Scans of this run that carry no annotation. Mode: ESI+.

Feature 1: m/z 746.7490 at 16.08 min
(746.752 100%); (743.251 40%); (732.238 31%); (743.660 27%); (743.493 27%); (731.971 26%); (743.756 21%); (744.004 21%); (512.995 19%); (352.220 18%); (438.776 17%); (741.799 17%); (742.287 16%); (729.014 16%); (743.024 16%); (732.487 15%); (744.483 15%); (710.757 15%); (732.730 15%); (657.989 14%); (706.487 14%); (744.870 14%)

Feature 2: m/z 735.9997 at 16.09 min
(732.237 100%); (735.993 76%); (721.241 54%); (721.487 49%); (732.978 48%); (732.492 40%); (720.987 38%); (731.984 34%); (732.735 33%); (721.733 30%); (732.154 25%); (503.336 23%); (453.980 22%); (633.762 22%); (670.947 21%); (733.996 21%); (415.753 21%); (158.967 20%); (695.768 20%); (434.982 19%); (537.934 19%); (357.728 19%)

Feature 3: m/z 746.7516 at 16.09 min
(746.745 100%); (743.485 88%); (743.738 58%); (732.240 39%); (742.985 37%); (731.973 36%); (743.255 34%); (744.028 28%); (743.046 26%); (721.167 25%); (733.000 25%); (427.267 25%); (743.632 24%); (584.410 23%); (673.941 23%); (429.974 22%); (727.557 22%); (710.240 22%); (710.463 22%); (713.460 21%); (743.962 21%); (435.933 21%)

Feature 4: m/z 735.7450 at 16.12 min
(735.744 100%); (732.488 80%); (720.988 39%); (721.482 38%); (721.720 34%); (721.229 28%); (732.982 27%); (731.977 26%); (733.256 24%); (732.740 23%); (699.219 22%); (696.754 20%); (266.829 19%); (695.956 18%); (711.913 17%); (173.954 17%); (456.264 16%); (678.075 16%); (696.229 16%); (335.215 16%); (722.473 16%); (717.478 16%)

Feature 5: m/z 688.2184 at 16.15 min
(685.209 100%); (688.210 75%); (684.958 60%); (684.706 55%); (684.448 42%); (685.446 26%); (673.721 24%); (409.934 23%); (576.374 21%); (435.946 20%); (366.888 18%); (673.682 16%); (636.948 16%); (321.190 15%); (373.747 15%); (523.315 15%); (670.633 15%); (371.235 15%); (158.969 15%); (431.283 15%); (487.311 15%); (683.918 15%)

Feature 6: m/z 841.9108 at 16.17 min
(841.912 100%); (226.954 6%); (496.322 6%); (186.123 6%); (822.240 6%); (438.264 5%); (822.565 5%); (583.395 5%); (554.360 5%); (795.558 4%); (215.151 4%); (362.923 4%); (270.957 4%); (390.247 4%); (757.758 4%); (330.908 4%); (409.769 4%); (467.818 4%); (525.335 4%); (821.576 4%); (157.129 4%); (273.190 4%)

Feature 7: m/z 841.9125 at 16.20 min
(841.914 100%); (497.326 8%); (822.245 8%); (447.285 7%); (273.190 6%); (362.931 6%); (612.911 5%); (710.726 5%); (158.985 5%); (175.129 5%); (467.302 5%); (496.312 5%); (834.692 5%); (837.305 5%); (380.251 5%); (837.679 5%); (332.205 5%); (612.407 5%); (807.157 5%); (551.984 4%); (739.519 4%); (783.005 4%)

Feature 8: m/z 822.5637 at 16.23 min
(822.566 100%); (820.052 14%); (819.796 10%); (226.953 9%); (352.893 8%); (216.919 8%); (218.929 8%); (820.334 8%); (158.962 7%); (783.244 7%); (735.990 7%); (805.061 6%); (757.756 6%); (805.273 6%); (783.022 6%); (413.800 6%); (802.274 6%); (808.794 6%); (336.930 6%); (769.636 6%); (283.024 6%); (641.447 6%)

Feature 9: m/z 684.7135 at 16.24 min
(684.708 100%); (657.428 28%); (669.439 24%); (652.635 22%); (669.758 22%); (226.951 22%); (483.992 22%); (620.968 21%); (158.964 21%); (244.941 21%); (583.478 20%); (642.976 20%); (218.924 20%); (660.396 20%); (147.101 19%); (108.085 19%); (216.928 19%); (297.824 19%); (496.317 18%); (424.270 18%); (481.310 18%); (489.326 18%)

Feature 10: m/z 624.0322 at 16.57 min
(622.028 100%); (540.006 13%); (477.989 4%); (624.033 4%); (393.969 3%); (558.014 3%); (475.991 2%); (455.986 2%)

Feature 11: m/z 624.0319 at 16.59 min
(622.029 100%); (540.006 14%); (477.989 5%); (558.015 4%); (475.994 3%); (393.971 3%); (455.985 3%); (624.033 2%); (541.008 2%)

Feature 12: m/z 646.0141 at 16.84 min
(644.008 100%); (622.022 12%); (224.271 12%); (390.777 11%); (398.339 11%); (514.808 11%); (622.062 10%); (562.473 10%); (205.984 10%); (529.721 10%); (542.156 10%); (475.498 9%); (212.139 9%); (149.008 9%); (313.870 9%); (486.309 9%); (303.049 9%); (568.839 9%); (510.734 8%); (292.932 8%); (341.228 8%); (415.051 8%)

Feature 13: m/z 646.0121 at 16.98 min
(644.007 100%); (430.832 14%); (485.901 14%); (399.778 13%); (499.867 12%); (467.413 12%); (262.912 12%); (459.790 12%); (430.898 11%); (291.995 11%); (426.913 11%); (217.903 11%); (466.914 11%); (549.801 11%); (575.690 11%); (631.424 11%); (475.264 11%); (501.724 11%); (533.354 11%); (580.930 11%); (531.954 10%); (545.088 10%)

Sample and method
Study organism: Mus musculus
Acquired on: maXis
Preparation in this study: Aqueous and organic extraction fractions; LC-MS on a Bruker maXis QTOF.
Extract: aqueous
Material: chow diet
Study: Mouse dataset
